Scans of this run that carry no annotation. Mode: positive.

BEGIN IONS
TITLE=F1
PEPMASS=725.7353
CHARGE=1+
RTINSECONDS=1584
585.6350 999
71.0691 297
85.0581 246
337.2840 185
330.3160 65
585.2341 41
203.1600 39
390.3320 39
95.0340 39
99.1250 31
269.2360 29
75.0200 26
81.0181 26
175.1900 24
END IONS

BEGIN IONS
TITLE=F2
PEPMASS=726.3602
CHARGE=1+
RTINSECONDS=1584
585.5681 999
85.0860 260
70.9871 258
337.3390 249
330.1660 82
390.2971 64
80.9890 49
97.0460 41
203.1650 35
109.0800 31
269.1260 30
95.0141 28
67.0150 27
133.0721 26
END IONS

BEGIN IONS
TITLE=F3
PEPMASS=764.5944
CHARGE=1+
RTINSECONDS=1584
184.0891 999
186.0240 564
185.0560 539
187.0110 122
86.1100 66
187.9691 27
124.9990 23
END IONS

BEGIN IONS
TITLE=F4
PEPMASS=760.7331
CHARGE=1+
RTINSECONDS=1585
183.9330 999
86.9580 416
496.3820 380
89.1200 310
577.5710 186
478.3500 172
504.4000 167
105.0350 144
128.0570 132
127.0770 119
99.0970 115
106.8830 100
105.8730 93
96.0190 90
END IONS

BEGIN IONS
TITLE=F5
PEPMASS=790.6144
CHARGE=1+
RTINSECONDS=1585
184.0300 999
185.0500 361
186.0721 335
186.9790 56
162.9411 27
125.0051 27
504.1830 26
END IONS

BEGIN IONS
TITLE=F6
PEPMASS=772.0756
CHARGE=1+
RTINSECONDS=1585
649.5500 999
146.9460 331
184.0211 190
341.1941 81
627.5881 63
314.2931 47
298.9930 26
185.0461 26
95.1060 24
489.1711 21
148.9510 20
END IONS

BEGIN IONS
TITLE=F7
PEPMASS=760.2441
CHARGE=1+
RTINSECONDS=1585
183.8250 999
87.0130 194
183.1040 148
496.4540 85
577.5900 37
504.4400 37
478.3990 36
126.0900 24
END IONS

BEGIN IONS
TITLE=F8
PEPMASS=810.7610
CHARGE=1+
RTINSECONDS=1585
86.9740 999
183.0380 753
125.8660 643
87.8770 514
127.8860 358
525.4270 315
185.8940 308
99.9760 241
524.4290 234
106.9000 191
507.4131 184
95.9380 181
527.3580 160
99.0670 150
END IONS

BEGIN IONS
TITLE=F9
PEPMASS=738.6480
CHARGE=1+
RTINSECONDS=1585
184.0421 999
184.9940 242
599.6011 128
186.0971 81
86.0290 43
87.1071 29
125.0050 28
END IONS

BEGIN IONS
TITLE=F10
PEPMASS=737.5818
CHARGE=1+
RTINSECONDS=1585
183.9971 999
186.1151 210
185.0530 198
86.0611 45
554.3821 27
187.0590 25
END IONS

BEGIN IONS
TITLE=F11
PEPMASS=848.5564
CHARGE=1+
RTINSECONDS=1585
184.1181 999
789.5730 179
86.1150 161
162.8291 144
185.0280 40
124.9940 27
665.7770 23
END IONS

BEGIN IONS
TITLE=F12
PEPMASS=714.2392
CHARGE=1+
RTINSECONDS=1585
183.9890 999
185.1680 155
86.0350 74
466.8660 71
382.8670 58
470.6521 45
508.8280 43
603.9570 41
562.9890 36
424.9191 33
507.7540 31
576.9410 31
677.2010 30
424.5140 27
END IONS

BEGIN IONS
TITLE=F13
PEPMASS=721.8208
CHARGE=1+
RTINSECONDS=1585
184.0290 999
679.3851 405
185.1521 367
89.0110 299
439.1041 192
117.1281 177
538.6060 153
86.9751 149
86.0190 145
669.4680 141
326.3030 132
576.6300 119
603.8810 119
100.9640 114
END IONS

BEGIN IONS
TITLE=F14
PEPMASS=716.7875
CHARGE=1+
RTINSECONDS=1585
184.1010 999
575.6170 450
427.8680 68
385.7670 62
146.9181 53
511.8051 52
592.8351 49
592.4791 48
469.8330 44
183.7750 44
385.2960 38
86.0560 36
606.8851 36
442.9380 35
END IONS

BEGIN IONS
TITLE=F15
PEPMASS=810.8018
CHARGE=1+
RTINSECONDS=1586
88.9050 999
99.9570 571
524.4540 448
182.9400 446
88.0350 435
86.9140 419
99.0430 345
128.0320 275
506.4370 248
526.3610 213
127.0080 205
107.1040 115
106.0340 105
627.6730 80
END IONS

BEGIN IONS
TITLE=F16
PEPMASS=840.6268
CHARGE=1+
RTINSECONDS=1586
184.0040 999
185.1170 411
186.0780 361
86.0341 120
187.1160 71
124.9850 38
526.3511 33
214.0350 27
188.1460 21
END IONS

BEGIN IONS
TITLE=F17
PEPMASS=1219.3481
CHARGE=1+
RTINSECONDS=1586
184.0830 999
506.3380 681
504.4560 604
526.4450 439
85.9980 405
198.1030 350
527.2971 327
505.4120 259
103.9970 241
507.3550 198
525.6550 140
163.0670 139
125.0951 136
505.7990 127
END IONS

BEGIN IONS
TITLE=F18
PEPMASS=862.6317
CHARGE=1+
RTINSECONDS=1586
184.0101 999
86.1180 219
678.4970 211
283.9940 166
87.0420 146
268.1740 141
184.9920 104
676.5150 98
577.6411 85
104.0930 81
147.0730 81
655.6351 79
268.9830 75
803.6260 72
END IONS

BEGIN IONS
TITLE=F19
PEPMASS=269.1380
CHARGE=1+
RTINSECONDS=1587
98.9930 999
158.1180 703
57.0531 691
100.0650 559
71.0170 323
200.1320 270
218.1950 145
196.0151 130
122.0060 124
135.1000 122
228.2130 119
68.9690 113
111.1440 96
70.0480 93
END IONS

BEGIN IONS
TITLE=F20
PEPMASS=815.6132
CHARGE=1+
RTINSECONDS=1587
184.0840 999
186.0260 611
185.0840 466
187.0470 183
86.0881 80
188.0811 59
87.0420 34
674.6221 28
124.9740 23
END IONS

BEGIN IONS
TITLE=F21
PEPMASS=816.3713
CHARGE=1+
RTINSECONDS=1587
184.0750 999
185.0971 329
186.1320 319
187.1050 269
633.5090 257
757.6251 182
86.0571 119
675.5131 83
757.1860 66
188.1560 58
147.0540 49
774.2391 40
758.0430 39
104.1120 33
END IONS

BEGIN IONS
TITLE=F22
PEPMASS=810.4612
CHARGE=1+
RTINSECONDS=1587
87.0090 999
524.5070 640
88.0520 451
98.0680 428
506.4180 376
127.9850 347
526.3900 305
106.9800 205
341.3000 201
105.0660 184
105.8760 162
627.5970 146
185.9860 71
544.3870 69
END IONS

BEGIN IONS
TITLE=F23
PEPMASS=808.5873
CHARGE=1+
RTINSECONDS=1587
184.1270 999
625.5710 209
146.9341 103
749.6080 78
603.5900 73
125.0370 21
END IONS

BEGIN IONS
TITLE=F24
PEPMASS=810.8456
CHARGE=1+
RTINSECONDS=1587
88.9010 999
99.9510 499
182.9410 449
524.4770 424
86.9290 371
126.8640 295
506.4350 248
128.1000 214
526.3360 198
126.1220 186
105.0480 125
107.0890 124
341.3491 118
105.9450 118
END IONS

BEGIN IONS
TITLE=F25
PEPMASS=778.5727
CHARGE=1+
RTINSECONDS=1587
637.6411 999
184.0560 644
97.0861 396
147.0000 275
83.1101 230
719.3810 214
595.5860 179
111.0790 179
388.3160 141
68.9440 131
85.1040 131
95.1180 110
638.1880 85
387.1341 73
END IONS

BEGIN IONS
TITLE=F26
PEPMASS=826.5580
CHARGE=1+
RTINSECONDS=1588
184.0450 999
185.0780 257
197.8931 86
504.3590 83
506.3161 59
185.9320 56
526.3770 54
125.0141 52
162.9540 41
767.4810 41
502.2231 28
104.1330 26
END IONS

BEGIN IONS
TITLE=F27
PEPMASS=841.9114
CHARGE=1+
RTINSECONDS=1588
184.1220 999
185.0190 400
186.0461 276
86.0211 143
187.1030 58
214.1520 53
87.0490 49
506.2540 35
729.4640 35
187.9960 31
527.3791 30
545.9980 29
627.6730 20
END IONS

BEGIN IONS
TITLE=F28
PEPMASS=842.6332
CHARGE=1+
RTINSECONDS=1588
184.0960 999
659.5610 376
783.6230 293
86.0271 255
185.0281 217
214.0300 173
637.6720 139
527.2180 137
659.9480 123
188.0460 116
504.3360 94
146.8981 94
83.0300 92
71.0640 90
END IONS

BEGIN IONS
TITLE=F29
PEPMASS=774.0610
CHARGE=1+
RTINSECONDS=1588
651.5560 999
146.9940 320
541.9120 260
183.9391 209
509.9230 163
383.6760 151
577.8170 134
592.6400 122
513.7801 121
652.1840 92
86.0620 89
314.2541 89
467.9050 86
119.0231 77
END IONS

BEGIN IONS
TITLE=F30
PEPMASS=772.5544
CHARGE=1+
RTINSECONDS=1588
650.5770 999
184.0750 548
146.9330 343
185.0820 127
628.6271 100
649.5660 58
342.3390 47
186.0640 40
341.3951 37
385.2510 36
86.1030 32
314.2830 31
198.1180 28
95.0580 24
END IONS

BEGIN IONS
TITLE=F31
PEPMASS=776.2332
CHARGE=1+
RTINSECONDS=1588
387.3370 999
184.1071 574
390.3780 275
146.9580 268
593.5370 202
652.6370 170
717.6230 148
510.9120 123
93.0810 120
426.7650 113
361.1811 109
468.7800 108
578.9330 107
121.0450 102
END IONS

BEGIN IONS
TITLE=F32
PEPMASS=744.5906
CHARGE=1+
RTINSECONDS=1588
184.0540 999
184.9510 124
286.2321 116
186.0680 39
86.0970 36
622.6470 35
END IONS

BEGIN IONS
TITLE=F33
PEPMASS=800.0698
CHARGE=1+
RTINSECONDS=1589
184.0040 999
676.6110 196
551.3491 140
526.3741 100
146.9390 81
185.1830 68
550.2161 65
549.2570 50
675.8440 46
218.0660 46
185.9520 45
654.7111 44
104.0440 41
648.7961 40
END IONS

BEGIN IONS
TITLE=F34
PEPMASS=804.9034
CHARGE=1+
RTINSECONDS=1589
183.9921 999
621.5610 402
146.8321 126
745.3871 99
313.2031 77
506.1430 44
745.7751 37
600.6500 34
478.3650 31
550.2531 30
607.4100 26
650.4590 26
599.5590 25
251.0280 24
END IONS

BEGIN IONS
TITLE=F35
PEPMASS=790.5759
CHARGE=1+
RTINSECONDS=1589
184.0531 999
186.0510 403
185.0880 389
187.1010 80
731.5491 27
87.0510 24
188.0300 21
124.9570 21
END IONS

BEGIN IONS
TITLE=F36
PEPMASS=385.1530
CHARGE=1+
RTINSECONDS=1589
226.9750 999
224.9890 593
241.0400 467
223.1420 455
301.0920 386
148.9490 364
91.0530 320
239.1830 318
167.0320 300
226.0050 289
72.9591 248
221.1610 241
299.0110 207
358.7161 200
END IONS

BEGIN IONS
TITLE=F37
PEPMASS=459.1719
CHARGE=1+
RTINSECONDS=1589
383.2980 999
158.9970 918
240.0621 815
225.0331 717
238.9530 717
167.0270 587
149.0531 531
300.0431 514
222.0461 488
226.0250 450
221.0800 423
298.9930 405
150.0390 253
246.0010 245
END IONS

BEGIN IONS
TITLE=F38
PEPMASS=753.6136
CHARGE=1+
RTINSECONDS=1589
184.0901 999
185.0381 284
186.0771 114
572.5911 68
570.6351 53
86.0041 51
696.5220 45
END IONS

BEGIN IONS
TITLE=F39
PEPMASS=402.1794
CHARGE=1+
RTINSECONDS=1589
225.9980 999
225.0690 859
240.0470 689
239.1190 622
99.0831 522
300.0730 473
296.0360 456
222.0470 442
221.0850 300
295.2061 200
167.0220 194
148.9650 184
314.1020 181
91.0521 128
END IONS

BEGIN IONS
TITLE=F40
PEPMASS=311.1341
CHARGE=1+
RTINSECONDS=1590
239.0550 999
221.0081 893
225.0160 395
73.0160 182
90.9741 165
56.9580 107
69.0220 76
226.9370 54
54.9900 41
81.0360 36
109.0951 35
111.1171 33
135.0341 30
67.0340 26
END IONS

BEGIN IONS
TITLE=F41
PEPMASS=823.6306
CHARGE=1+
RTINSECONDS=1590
184.0370 999
185.0940 290
186.1150 148
86.0420 49
END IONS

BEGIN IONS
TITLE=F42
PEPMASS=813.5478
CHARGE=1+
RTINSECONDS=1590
184.1310 999
185.0190 432
186.0350 277
187.0390 35
125.1681 30
END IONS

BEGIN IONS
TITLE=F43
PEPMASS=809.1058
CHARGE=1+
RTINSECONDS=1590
183.9151 999
524.4841 21
END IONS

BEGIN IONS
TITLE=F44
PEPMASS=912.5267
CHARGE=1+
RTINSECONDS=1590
526.4141 999
506.3531 769
507.4151 447
242.0510 371
242.9660 328
527.3591 242
286.9160 194
183.9971 188
259.1781 187
525.9031 185
867.4161 183
525.2310 139
447.2210 136
506.8371 119
END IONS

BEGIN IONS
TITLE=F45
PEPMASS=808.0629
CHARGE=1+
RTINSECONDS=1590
184.0571 999
625.5500 225
146.9850 138
749.6300 102
86.1001 98
603.3990 64
603.7371 29
124.9451 23
END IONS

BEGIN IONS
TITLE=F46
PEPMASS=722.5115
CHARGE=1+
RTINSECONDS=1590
679.4850 999
722.5211 599
163.9470 433
598.5001 404
279.2650 301
184.1570 271
581.5220 221
120.8351 169
147.0111 147
559.3801 145
121.1500 123
439.2381 101
96.9710 96
559.7680 90
END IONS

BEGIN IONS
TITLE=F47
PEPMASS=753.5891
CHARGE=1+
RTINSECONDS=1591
184.0940 999
185.0421 285
186.0381 116
570.5610 57
572.5720 55
696.5680 46
86.0701 46
END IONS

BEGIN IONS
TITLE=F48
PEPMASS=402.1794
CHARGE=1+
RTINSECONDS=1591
227.0850 999
297.0700 986
224.9821 690
241.0721 679
223.1080 571
226.1021 380
239.1411 361
300.9390 280
149.0461 236
73.0381 214
220.9620 193
99.0960 171
239.9830 169
299.0800 168
END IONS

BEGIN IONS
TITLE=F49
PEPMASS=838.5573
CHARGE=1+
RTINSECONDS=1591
184.0600 999
185.0600 360
186.0750 217
86.0511 76
125.0031 31
187.0300 31
END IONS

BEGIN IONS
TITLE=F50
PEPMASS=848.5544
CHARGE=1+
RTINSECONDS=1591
184.0630 999
86.0790 191
791.5491 183
723.5090 107
667.5020 103
599.4150 90
184.9491 75
782.6331 72
198.1891 70
162.8760 51
790.5520 48
364.3710 30
341.2910 27
728.4440 27
END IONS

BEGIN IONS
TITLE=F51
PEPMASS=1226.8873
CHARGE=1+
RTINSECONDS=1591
184.1350 999
627.5910 167
794.3970 132
437.4550 123
833.8960 109
101.9430 109
95.0231 105
85.9060 97
183.8220 88
630.2900 84
530.3561 82
518.6120 81
694.1960 76
147.0740 71
END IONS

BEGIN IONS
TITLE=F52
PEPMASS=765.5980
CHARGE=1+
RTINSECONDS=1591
184.0220 999
186.0401 398
185.0410 239
187.1851 122
624.5310 112
86.0581 112
582.6931 64
262.2300 64
706.5330 61
188.0540 59
125.0251 32
103.9580 24
236.0240 21
END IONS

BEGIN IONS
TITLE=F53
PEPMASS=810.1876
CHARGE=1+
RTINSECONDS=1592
183.9400 999
524.4220 45
526.4040 24
506.4110 23
END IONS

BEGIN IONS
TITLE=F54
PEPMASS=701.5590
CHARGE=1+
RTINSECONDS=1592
184.1270 999
338.3220 995
339.3061 610
337.3061 520
365.2850 203
364.2401 151
185.0390 147
366.2380 131
95.0500 86
561.4941 69
81.0260 63
83.0451 60
97.1080 50
123.0860 48
END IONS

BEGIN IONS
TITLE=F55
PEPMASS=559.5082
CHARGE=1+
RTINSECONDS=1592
279.2510 999
69.0281 493
81.1031 464
97.0580 417
95.0311 414
109.1490 276
121.1031 272
67.0500 263
135.0901 222
107.1451 194
78.9650 162
123.0920 128
149.1290 117
541.6650 96
END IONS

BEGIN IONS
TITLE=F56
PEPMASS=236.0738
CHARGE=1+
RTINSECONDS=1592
219.0620 999
140.9580 478
180.0720 407
56.9510 400
95.0881 397
179.1171 132
58.9230 85
135.1170 67
56.0211 56
105.0160 55
76.9571 54
219.9671 48
159.0330 45
133.0441 44
END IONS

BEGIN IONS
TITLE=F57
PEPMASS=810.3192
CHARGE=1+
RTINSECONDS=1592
183.8230 999
87.9980 216
524.4371 57
506.4370 28
526.3840 26
627.6030 23
END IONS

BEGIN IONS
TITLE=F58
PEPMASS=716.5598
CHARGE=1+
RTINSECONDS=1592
184.0860 999
575.5701 387
592.5521 106
147.0260 69
570.5120 56
86.0730 37
125.0451 23
END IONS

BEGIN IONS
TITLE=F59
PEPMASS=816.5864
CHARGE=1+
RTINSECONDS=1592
184.0331 999
757.5471 720
633.5941 511
86.0730 218
184.9971 214
146.9030 146
185.9500 127
611.5411 102
97.0650 79
187.0911 51
124.9740 33
758.2800 28
711.5390 27
70.9770 21
END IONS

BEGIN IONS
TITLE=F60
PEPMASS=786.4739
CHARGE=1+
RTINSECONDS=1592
183.8320 999
184.1330 562
86.8720 256
496.4390 59
183.1320 56
125.9950 49
603.6160 47
522.4130 47
504.4230 37
530.4240 27
478.3990 25
END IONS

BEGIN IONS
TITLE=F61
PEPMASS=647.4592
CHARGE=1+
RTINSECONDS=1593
535.3281 999
591.4350 454
479.3600 94
184.0490 66
535.8240 52
END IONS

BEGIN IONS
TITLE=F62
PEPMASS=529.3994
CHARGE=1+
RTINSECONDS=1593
184.0721 999
104.0891 685
511.4840 172
END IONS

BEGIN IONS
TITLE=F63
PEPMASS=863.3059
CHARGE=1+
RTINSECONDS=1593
286.3330 999
184.0331 828
846.2800 181
504.4280 107
86.1131 76
185.0450 74
603.5781 45
478.3220 26
285.8370 24
242.9991 23
553.1981 21
END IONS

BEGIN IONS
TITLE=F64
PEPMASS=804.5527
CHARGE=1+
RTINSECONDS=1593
621.5651 999
184.0211 645
745.5361 280
146.9171 188
599.5490 122
551.3721 80
313.3830 54
663.5060 42
489.4310 37
607.4390 32
495.2680 21
70.9460 21
END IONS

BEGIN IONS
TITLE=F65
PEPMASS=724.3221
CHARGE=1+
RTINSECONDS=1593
361.2501 999
364.2150 432
600.5151 365
146.8611 344
578.5850 185
203.1850 178
266.2971 173
95.0680 135
81.0770 131
129.0140 114
67.0221 101
269.2451 97
361.6901 91
68.9311 89
END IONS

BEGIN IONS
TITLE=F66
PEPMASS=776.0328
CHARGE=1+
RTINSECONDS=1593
510.9510 999
514.8310 703
468.8680 496
542.9610 472
606.0320 448
426.6981 444
384.7120 404
716.0200 377
578.9020 373
356.8380 283
183.9380 263
483.8500 231
591.9790 210
147.0241 170
END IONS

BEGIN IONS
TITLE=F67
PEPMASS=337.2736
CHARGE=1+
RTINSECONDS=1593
81.0250 999
95.0601 886
66.9721 666
68.9400 647
109.0871 502
56.9720 463
83.0200 458
54.9921 442
97.1310 378
121.1340 252
135.1290 214
123.1200 196
249.1971 195
93.0341 180
END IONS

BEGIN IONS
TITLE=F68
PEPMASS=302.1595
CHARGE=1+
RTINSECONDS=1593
99.1040 999
102.0930 104
54.9141 96
213.2371 86
123.1641 63
141.0760 54
202.1140 50
212.8840 42
69.1001 38
285.8670 31
56.9700 29
95.0111 29
162.9450 28
108.9580 26
END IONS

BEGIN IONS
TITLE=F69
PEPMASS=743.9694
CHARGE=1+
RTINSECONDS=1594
184.0891 999
538.8881 124
620.9641 100
185.0330 84
511.9110 78
496.8560 75
469.8200 71
427.7940 50
454.6730 42
86.1060 40
578.7540 30
483.8760 28
124.9380 24
455.0120 23
END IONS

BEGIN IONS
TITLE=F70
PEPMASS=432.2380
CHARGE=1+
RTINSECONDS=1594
119.0061 999
135.0570 356
167.0190 67
68.9171 46
133.1181 43
84.8950 41
281.2170 41
362.0171 40
415.1811 39
128.9890 35
147.0420 33
111.0170 31
158.9700 29
99.0030 27
END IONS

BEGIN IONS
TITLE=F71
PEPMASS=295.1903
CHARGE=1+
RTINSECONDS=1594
225.0271 999
91.0001 224
72.9861 205
226.9510 167
57.0280 64
221.1840 29
END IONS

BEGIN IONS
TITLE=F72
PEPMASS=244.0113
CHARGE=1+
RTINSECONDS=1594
83.0041 999
54.9010 879
72.9271 268
159.9580 142
216.0481 79
112.0711 47
187.9810 40
198.1301 40
129.9881 37
141.0250 35
161.9220 28
68.9550 27
131.9620 25
102.9491 22
END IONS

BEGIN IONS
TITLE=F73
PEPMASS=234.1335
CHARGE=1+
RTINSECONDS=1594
173.0450 999
217.1320 951
155.0700 854
111.0780 516
83.0571 270
101.0431 199
54.9860 188
147.1650 170
199.1730 147
57.0371 133
89.0841 123
116.9830 108
68.9770 94
93.0780 78
END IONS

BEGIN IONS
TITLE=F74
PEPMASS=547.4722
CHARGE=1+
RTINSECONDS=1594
491.4580 999
81.0990 942
95.0451 839
83.1160 828
121.0570 710
109.0520 641
184.0110 618
70.9820 533
265.2180 440
104.1120 411
123.1190 398
137.1400 397
69.0090 375
135.1331 371
END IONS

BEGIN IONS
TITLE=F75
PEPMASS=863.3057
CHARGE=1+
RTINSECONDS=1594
287.2120 999
184.0141 713
286.2720 694
847.2930 339
185.0600 163
86.0921 108
288.1350 74
504.4831 54
287.7380 45
478.2690 42
505.2791 39
554.1260 37
124.9870 36
604.5370 35
END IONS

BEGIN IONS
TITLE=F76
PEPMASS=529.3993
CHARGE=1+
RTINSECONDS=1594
184.0621 999
104.0800 696
86.0171 523
185.0130 352
512.4160 229
471.1930 225
471.5131 205
105.0151 165
369.2461 100
162.9460 84
264.2451 71
124.8540 61
308.2170 59
71.0380 38
END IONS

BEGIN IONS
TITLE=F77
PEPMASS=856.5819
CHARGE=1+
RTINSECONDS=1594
673.5600 999
184.0251 669
797.5491 199
146.9690 190
86.0721 154
651.6410 90
185.1051 66
314.2520 54
651.2910 42
465.5211 37
511.1561 30
751.6091 28
185.9120 27
478.3610 27
END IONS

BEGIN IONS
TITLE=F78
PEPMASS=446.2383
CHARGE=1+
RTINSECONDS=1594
360.0530 999
99.0220 944
73.0190 326
91.0120 248
203.1360 245
358.8770 232
341.9261 165
148.9860 164
204.0851 156
166.9320 134
150.1000 122
205.1780 88
91.9630 83
359.3710 77
END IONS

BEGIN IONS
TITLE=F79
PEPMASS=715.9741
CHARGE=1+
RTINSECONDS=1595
510.9710 999
384.7090 991
426.9100 978
468.8850 724
578.9490 644
605.9951 619
514.8320 492
356.7160 445
441.7640 336
483.6920 275
591.8470 274
563.7720 204
400.8251 199
400.2641 194
END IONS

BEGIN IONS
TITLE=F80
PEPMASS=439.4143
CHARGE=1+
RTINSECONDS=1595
383.1731 999
327.0901 951
113.0270 116
66.9911 95
85.0490 64
56.9670 56
94.9800 36
130.9121 26
71.0810 21
END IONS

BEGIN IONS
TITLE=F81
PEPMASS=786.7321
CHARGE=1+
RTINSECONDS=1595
183.8010 999
496.4010 68
182.9220 62
603.6780 39
530.4070 35
98.0660 34
478.3871 30
522.4070 23
86.0030 20
END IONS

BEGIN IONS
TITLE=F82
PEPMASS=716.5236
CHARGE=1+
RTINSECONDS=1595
184.0961 999
575.6331 544
592.6141 170
146.9530 148
570.5400 56
716.5220 45
86.0411 40
94.9731 40
469.9080 35
579.9310 34
427.7520 28
511.8481 27
123.1490 26
81.0171 24
END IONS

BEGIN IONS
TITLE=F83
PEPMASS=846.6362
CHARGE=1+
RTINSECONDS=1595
184.1160 999
287.3420 320
288.2650 273
85.9960 125
789.5361 115
286.2180 108
162.9900 65
665.5211 65
185.1780 63
183.7750 53
125.0320 27
104.0720 20
END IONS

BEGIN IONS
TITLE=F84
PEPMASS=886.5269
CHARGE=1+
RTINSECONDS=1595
184.0530 999
530.3860 664
843.6100 378
286.9630 364
86.1000 309
531.2421 301
478.3980 285
504.2940 248
243.0311 244
95.0540 219
185.1130 184
241.9410 172
97.0640 170
81.0720 152
END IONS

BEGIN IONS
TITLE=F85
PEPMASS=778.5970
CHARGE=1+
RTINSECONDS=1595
184.0341 999
637.5570 779
146.9830 232
595.4771 228
83.1170 178
95.0230 176
68.9930 167
719.4501 143
81.0041 130
86.0790 119
142.1671 117
111.1241 102
307.3351 99
573.4960 76
END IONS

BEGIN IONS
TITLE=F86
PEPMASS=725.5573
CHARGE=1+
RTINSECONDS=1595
542.5200 999
666.5021 766
362.2541 563
361.3271 339
314.3490 248
146.9640 200
364.2110 192
365.2161 158
584.6061 140
86.0530 132
601.4531 108
81.0350 100
203.1851 97
266.2440 91
END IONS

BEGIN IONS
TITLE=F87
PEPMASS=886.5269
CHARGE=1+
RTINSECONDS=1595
184.0410 999
267.8921 839
284.0941 514
86.0370 382
603.6421 371
104.0760 296
478.3280 256
373.4271 207
476.3070 158
365.2901 130
589.0320 130
283.2701 121
827.0980 117
587.2541 114
END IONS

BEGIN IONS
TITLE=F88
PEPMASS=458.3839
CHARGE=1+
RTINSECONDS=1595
127.0861 999
308.2900 793
203.0711 546
181.1340 372
402.1740 320
199.0650 257
88.0421 203
109.1190 199
315.0190 186
441.3331 106
84.9750 98
454.6570 97
71.0690 93
121.0041 89
END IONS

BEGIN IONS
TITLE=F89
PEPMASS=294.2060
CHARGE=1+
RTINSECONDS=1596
221.0741 999
161.0650 522
203.1181 381
56.9790 261
165.0660 197
171.0391 132
101.0900 105
175.0891 101
123.0281 93
238.1140 93
157.0301 74
123.9211 65
252.1270 57
179.0930 57
END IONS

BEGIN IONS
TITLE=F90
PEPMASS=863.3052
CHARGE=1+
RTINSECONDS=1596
287.2960 999
605.6690 890
184.1290 825
288.3401 588
186.0350 181
86.1130 163
286.2570 144
848.4530 132
505.2731 129
478.2931 118
289.0781 116
522.6260 90
184.9350 90
504.5690 90
END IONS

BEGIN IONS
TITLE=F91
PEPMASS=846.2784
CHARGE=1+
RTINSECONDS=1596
287.3480 999
288.2820 934
286.2690 295
184.0591 293
86.0690 59
286.8771 54
789.5850 42
665.5440 34
162.8570 30
185.0830 28
END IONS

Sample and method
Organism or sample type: Homo sapiens
Mass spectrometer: Orbitrap Eclipse
Method: MS/MS in quadrupole linear ion trap
Material: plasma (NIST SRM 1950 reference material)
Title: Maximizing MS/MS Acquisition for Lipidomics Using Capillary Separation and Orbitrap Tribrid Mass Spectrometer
